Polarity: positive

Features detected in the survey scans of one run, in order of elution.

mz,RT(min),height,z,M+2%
560.524,16.13,4.1e1,-,-
512.513,16.13,3.7e1,-,-
146.982,16.13,3.1e1,-,-
716.691,16.13,2.8e1,-,-
535.504,16.13,2.6e1,-,-
718.724,16.13,2.4e1,-,-
684.654,16.13,2.3e1,-,-
534.497,16.14,3.2e1,-,-
705.717,16.14,2.2e1,-,-
657.628,16.14,2.0e1,-,-
716.206,16.14,9.6e0,-,-
644.612,16.15,5.2e1,-,-
638.659,16.15,5.2e1,-,-
637.642,16.15,3.7e1,-,-
614.565,16.15,3.5e1,-,-
651.661,16.15,3.4e1,-,-
670.630,16.15,3.4e1,-,-
549.515,16.15,2.5e1,-,-
722.745,16.15,1.9e1,-,-
514.539,16.15,1.4e1,-,-
304.971,16.15,1.3e1,-,-
624.645,16.16,5.2e1,-,-
674.664,16.16,4.4e1,-,-
642.596,16.16,3.6e1,-,-
556.573,16.16,3.2e1,-,-
555.567,16.16,2.8e1,-,-
602.561,16.17,5.5e1,-,-
593.574,16.17,4.4e1,-,-
666.696,16.17,4.0e1,-,-
541.556,16.17,1.8e1,-,-
720.714,16.17,1.7e1,-,-
559.505,16.17,1.6e1,-,-
310.318,16.17,1.4e1,-,-
555.449,16.17,1.3e1,-,-
610.620,16.18,5.5e1,-,-
526.536,16.18,4.2e1,-,-
700.670,16.18,3.0e1,-,-
539.533,16.18,2.9e1,-,-
681.720,16.18,2.6e1,-,-
506.463,16.18,2.0e1,-,-
243.885,16.18,2.0e1,-,-
603.413,16.18,1.1e1,-,-
631.607,16.18,3.0e1,-,-
673.647,16.18,2.3e1,-,-
726.685,16.18,1.9e1,-,-
588.541,16.19,4.9e1,-,-
574.536,16.19,4.8e1,-,-
553.555,16.19,3.9e1,-,-
617.574,16.19,3.4e1,-,-
544.486,16.19,2.2e1,-,-
478.434,16.19,1.2e1,-,-
105.956,16.19,1.0e1,-,-
660.645,16.20,4.8e1,-,-
534.502,16.20,3.3e1,-,-
623.614,16.20,3.1e1,-,-
665.677,16.20,3.0e1,-,-
215.121,16.20,2.6e1,-,-
677.684,16.20,2.6e1,-,-
730.725,16.20,2.1e1,-,-
427.295,16.20,2.1e1,-,-
728.698,16.20,1.9e1,-,-
141.960,16.20,1.6e1,-,-
421.323,16.20,1.2e1,-,-
184.984,16.21,4.5e1,-,-
565.547,16.21,3.9e1,-,-
510.496,16.21,3.7e1,-,-
589.537,16.21,2.7e1,-,-
641.576,16.21,1.9e1,-,-
136.024,16.21,1.5e1,-,-
571.603,16.21,1.3e1,-,-
715.707,16.21,1.2e1,-,-
173.079,16.21,9.1e0,-,-
638.651,16.22,5.1e1,1,-
610.628,16.22,5.0e1,-,-
560.513,16.22,4.6e1,-,-
645.614,16.22,3.0e1,-,-
532.484,16.22,2.9e1,-,-
626.563,16.22,2.7e1,-,-
571.486,16.22,2.1e1,-,-
588.545,16.23,4.9e1,-,-
581.579,16.23,4.1e1,-,-
676.663,16.23,4.1e1,-,-
539.525,16.23,3.9e1,-,-
586.526,16.23,3.5e1,-,-
659.627,16.23,3.3e1,-,-
702.696,16.23,3.2e1,-,-
498.496,16.23,2.9e1,-,-
496.490,16.23,2.6e1,-,-
707.722,16.23,1.8e1,-,-
102.092,16.23,1.5e1,-,-
570.460,16.23,1.3e1,-,-
226.952,16.24,3.4e1,-,-
575.528,16.24,3.2e1,-,-
706.709,16.24,3.1e1,-,-
628.589,16.24,3.0e1,-,-
601.545,16.24,2.5e1,-,-
544.474,16.24,2.4e1,-,-
338.339,16.24,2.4e1,-,-
494.466,16.24,2.1e1,-,-
615.560,16.24,2.0e1,-,-
612.526,16.24,1.8e1,-,-
186.154,16.24,1.2e1,-,-
760.797,16.24,1.1e1,-,-
621.616,16.24,4.5e1,-,-
184.988,16.24,3.9e1,-,-
688.675,16.24,3.7e1,-,-
672.645,16.24,3.3e1,-,-
633.146,16.25,4.9e1,-,-
609.613,16.25,4.8e1,-,-
579.562,16.25,4.1e1,-,-
635.620,16.25,3.6e1,-,-
569.578,16.25,3.5e1,-,-
600.541,16.25,3.1e1,-,-
675.676,16.25,2.3e1,-,-
471.337,16.25,2.3e1,-,-
635.151,16.25,2.2e1,-,-
518.476,16.25,1.9e1,-,-
442.293,16.25,1.7e1,-,-
928.247,16.25,1.1e1,-,-
139.989,16.26,4.5e1,-,-
678.688,16.26,4.2e1,-,-
553.546,16.26,3.8e1,-,-
704.702,16.26,3.3e1,-,-
714.677,16.26,2.3e1,-,-
484.485,16.26,2.0e1,-,-
719.703,16.26,2.0e1,-,-
740.695,16.26,1.2e1,-,-
100.012,16.26,1.2e1,-,-
546.506,16.27,2.4e1,-,-
383.277,16.27,1.7e1,-,-
655.596,16.27,1.6e1,-,-
469.928,16.27,1.4e1,-,-
413.273,16.28,3.6e1,-,-
577.551,16.28,3.5e1,-,-
661.649,16.28,2.7e1,-,-
689.665,16.28,2.3e1,-,-
584.605,16.28,2.2e1,-,-
559.493,16.28,2.0e1,-,-
485.358,16.28,1.9e1,-,-
709.740,16.28,1.6e1,-,-
693.707,16.28,1.6e1,-,-
257.133,16.28,1.3e1,-,-
664.672,16.29,4.8e1,-,-
524.521,16.29,4.1e1,-,-
674.661,16.29,4.0e1,-,-
573.508,16.29,3.2e1,-,-
645.608,16.29,2.7e1,-,-
583.596,16.29,2.6e1,-,-
506.470,16.29,1.8e1,-,-
533.484,16.29,1.5e1,-,-
612.542,16.29,2.3e1,-,-
576.551,16.30,5.3e1,-,-
229.140,16.30,3.4e1,-,-
510.498,16.30,3.1e1,-,-
537.509,16.30,3.0e1,-,-
597.624,16.30,2.9e1,-,-
528.546,16.30,2.3e1,-,-
521.477,16.30,2.3e1,-,-
527.546,16.30,1.3e1,-,-
530.490,16.30,1.1e1,-,-
595.592,16.31,4.2e1,-,-
536.520,16.31,4.2e1,-,-
658.627,16.31,3.9e1,-,-
680.701,16.31,3.1e1,-,-
427.296,16.31,2.8e1,-,-
103.956,16.31,2.6e1,-,-
112.518,16.31,1.6e1,-,-
614.568,16.32,3.9e1,-,-
146.981,16.32,3.6e1,-,-
441.305,16.32,3.4e1,-,-
539.534,16.32,3.3e1,-,-
496.481,16.32,3.0e1,-,-
702.687,16.32,2.8e1,-,-
494.467,16.32,2.6e1,-,-
466.424,16.32,1.9e1,-,-
649.642,16.33,3.6e1,-,-
485.350,16.33,3.1e1,-,-
547.490,16.33,2.1e1,-,-
732.742,16.33,2.0e1,-,-
586.534,16.34,3.4e1,-,-
542.562,16.34,2.9e1,1,-
601.541,16.34,2.7e1,-,-
480.439,16.34,2.4e1,-,-
304.977,16.34,2.0e1,-,-
525.524,16.34,1.9e1,-,-
541.556,16.34,1.8e1,-,-
584.620,16.34,1.8e1,-,-
642.595,16.35,3.3e1,-,-
158.964,16.35,2.5e1,-,-
569.584,16.35,2.5e1,-,-
338.345,16.35,2.1e1,-,-
185.121,16.35,1.1e1,-,-
602.570,16.35,5.4e1,-,-
660.637,16.35,5.4e1,-,-
581.572,16.35,4.3e1,-,-
635.625,16.35,3.8e1,-,-
628.577,16.35,3.5e1,-,-
512.515,16.35,3.5e1,-,-
589.546,16.35,2.8e1,-,-
722.736,16.35,2.0e1,-,-
671.643,16.35,1.7e1,-,-
468.460,16.35,9.1e0,-,-
605.581,16.36,4.2e1,-,-
609.618,16.36,3.7e1,-,-
638.215,16.36,2.7e1,-,-
182.193,16.36,2.3e1,-,-
457.316,16.36,2.2e1,-,-
500.514,16.36,1.6e1,-,-
401.928,16.36,1.5e1,-,-
414.273,16.36,1.1e1,-,-
563.535,16.37,3.2e1,-,-
656.608,16.37,3.0e1,-,-
643.598,16.37,2.0e1,-,-
545.485,16.37,1.9e1,-,-
406.329,16.37,1.7e1,-,-
223.986,16.37,1.7e1,-,-
186.981,16.37,1.6e1,-,-
746.734,16.37,1.5e1,-,-
531.372,16.37,1.5e1,-,-
616.581,16.38,5.5e1,-,-
672.640,16.38,3.6e1,-,-
614.558,16.38,3.4e1,-,-
637.648,16.38,3.0e1,-,-
631.592,16.38,3.0e1,-,-
520.484,16.38,2.9e1,-,-
684.647,16.38,2.7e1,-,-
497.489,16.38,1.6e1,-,-
611.516,16.38,1.5e1,-,-
638.652,16.39,5.2e1,-,-
524.515,16.39,4.5e1,-,-
522.500,16.39,4.0e1,-,-
526.530,16.39,3.8e1,-,-
265.966,16.39,3.4e1,-,-
694.682,16.39,2.4e1,-,-
532.476,16.39,2.3e1,-,-
598.507,16.39,1.8e1,-,-
186.148,16.39,1.6e1,-,-
149.024,16.39,1.6e1,-,-
511.485,16.39,1.5e1,-,-
588.547,16.40,4.9e1,-,-
548.514,16.40,4.7e1,-,-
666.682,16.40,4.3e1,-,-
595.599,16.40,4.1e1,-,-
510.505,16.40,3.8e1,-,-
633.610,16.40,3.5e1,-,-
589.535,16.40,3.1e1,-,-
667.601,16.40,1.6e1,-,-
521.495,16.40,1.5e1,-,-
616.573,16.40,4.9e1,-,-
663.667,16.40,3.3e1,-,-
551.532,16.40,3.2e1,-,-
570.601,16.40,2.5e1,1,-
511.499,16.40,2.1e1,-,-
383.268,16.40,1.8e1,-,-
538.527,16.41,5.0e1,-,-
554.566,16.41,5.0e1,-,-
215.123,16.41,3.6e1,-,-
716.709,16.41,3.0e1,-,-
508.481,16.41,2.8e1,-,-
704.683,16.41,2.5e1,-,-
615.564,16.41,2.4e1,-,-
541.550,16.41,2.4e1,-,-
572.517,16.41,2.1e1,-,-
471.323,16.41,2.0e1,-,-
718.719,16.41,1.9e1,-,-
186.986,16.41,1.4e1,-,-
486.500,16.41,1.3e1,-,-
599.653,16.41,1.2e1,-,-
468.453,16.41,1.1e1,-,-
593.581,16.42,4.5e1,-,-
567.567,16.42,4.5e1,-,-
611.618,16.42,3.3e1,-,-
793.558,16.42,1.9e1,-,-
575.400,16.42,1.6e1,-,-
667.710,16.42,1.6e1,-,-
624.199,16.43,4.1e1,-,-
638.641,16.43,3.8e1,-,-
625.203,16.43,3.3e1,1,-
692.700,16.43,3.2e1,-,-
587.522,16.43,2.9e1,-,-
645.607,16.43,2.6e1,-,-
730.734,16.43,2.0e1,-,-
643.582,16.43,1.9e1,-,-
674.661,16.44,3.6e1,-,-
609.609,16.44,3.5e1,-,-
512.520,16.44,3.2e1,-,-
577.551,16.44,3.0e1,-,-
601.534,16.44,2.4e1,-,-
140.997,16.44,1.9e1,-,-
927.226,16.44,1.7e1,-,-
478.424,16.44,1.4e1,-,-
724.666,16.44,1.4e1,-,-
401.938,16.44,1.2e1,-,-
173.082,16.44,1.1e1,-,-
658.618,16.45,3.8e1,-,-
631.599,16.45,2.6e1,-,-
598.623,16.45,2.4e1,-,-
525.518,16.45,2.2e1,-,-
584.502,16.45,2.2e1,-,-
560.519,16.46,2.7e1,-,-
673.643,16.46,2.4e1,-,-
443.331,16.46,2.3e1,-,-
419.316,16.46,1.4e1,-,-
685.617,16.46,1.2e1,-,-
145.956,16.46,1.1e1,-,-
642.601,16.46,3.8e1,-,-
619.595,16.46,3.7e1,-,-
548.524,16.46,3.3e1,-,-
229.140,16.46,2.9e1,-,-
598.521,16.46,2.2e1,-,-
659.635,16.46,1.8e1,-,-
572.507,16.46,1.8e1,-,-
732.717,16.46,1.8e1,-,-
726.693,16.46,1.5e1,-,-
696.654,16.46,1.4e1,-,-
112.085,16.46,1.2e1,-,-
636.634,16.47,5.1e1,-,-
522.500,16.47,3.7e1,-,-
680.692,16.47,2.9e1,-,-
626.566,16.47,1.9e1,-,-
397.296,16.47,1.9e1,-,-
469.921,16.47,1.1e1,-,-
708.697,16.48,3.0e1,-,-
728.698,16.48,2.0e1,-,-
497.477,16.48,1.3e1,-,-
632.608,16.49,5.3e1,-,-
496.478,16.49,2.4e1,-,-
547.497,16.49,2.0e1,-,-
518.467,16.49,2.0e1,-,-
555.564,16.49,2.0e1,-,-
639.199,16.49,1.9e1,-,-
727.673,16.49,1.6e1,-,-
703.682,16.49,1.6e1,-,-
610.620,16.50,5.4e1,-,-
666.672,16.50,3.5e1,-,-
572.516,16.50,2.6e1,-,-
586.520,16.50,2.6e1,-,-
509.484,16.50,2.0e1,-,-
689.683,16.50,1.7e1,-,-
484.479,16.50,1.6e1,-,-
182.968,16.50,1.4e1,-,-
111.520,16.50,1.2e1,-,-
538.537,16.51,5.2e1,-,-
576.551,16.51,5.2e1,-,-
565.551,16.51,3.6e1,-,-
535.499,16.51,2.9e1,-,-
532.481,16.51,2.6e1,-,-
561.515,16.51,2.6e1,-,-
519.456,16.51,1.3e1,-,-
184.983,16.51,2.7e1,-,-
612.640,16.51,2.4e1,-,-
729.677,16.51,1.3e1,-,-
197.973,16.51,1.3e1,-,-
362.931,16.51,1.3e1,-,-
593.581,16.52,4.4e1,-,-
652.657,16.52,4.3e1,-,-
540.543,16.52,3.8e1,-,-
583.592,16.52,3.2e1,-,-
692.703,16.52,3.1e1,-,-
525.512,16.52,2.5e1,-,-
643.593,16.52,2.5e1,-,-
549.504,16.52,2.1e1,-,-
585.507,16.52,1.7e1,-,-
545.485,16.52,1.7e1,-,-
557.464,16.52,9.7e0,-,-
624.632,16.53,4.5e1,-,-
579.568,16.53,3.7e1,-,-
692.691,16.53,3.3e1,-,-
686.649,16.53,3.2e1,-,-
589.547,16.53,3.1e1,-,-
569.586,16.53,2.7e1,-,-
627.551,16.53,2.1e1,-,-
541.553,16.53,2.1e1,-,-
136.023,16.53,1.6e1,-,-
758.735,16.53,1.6e1,-,-
733.738,16.53,1.3e1,-,-
100.511,16.53,1.3e1,-,-
802.793,16.53,1.2e1,-,-
571.601,16.53,1.2e1,-,-
243.121,16.53,1.2e1,-,-
602.562,16.54,4.7e1,-,-
616.584,16.54,4.7e1,-,-
265.962,16.54,4.6e1,-,-
146.980,16.54,3.7e1,-,-
129.988,16.54,3.5e1,-,-
617.574,16.54,3.3e1,-,-
537.518,16.54,2.8e1,-,-
443.328,16.54,2.1e1,-,-
667.687,16.54,2.0e1,-,-
582.591,16.55,5.1e1,-,-
603.556,16.55,3.3e1,-,-
555.569,16.55,2.1e1,-,-
401.943,16.55,1.8e1,-,-
397.291,16.55,1.8e1,-,-
514.530,16.55,1.5e1,-,-
511.502,16.55,1.5e1,-,-
619.597,16.56,3.5e1,-,-
577.551,16.56,3.2e1,-,-
927.238,16.56,1.3e1,-,-
147.935,16.56,1.2e1,-,-
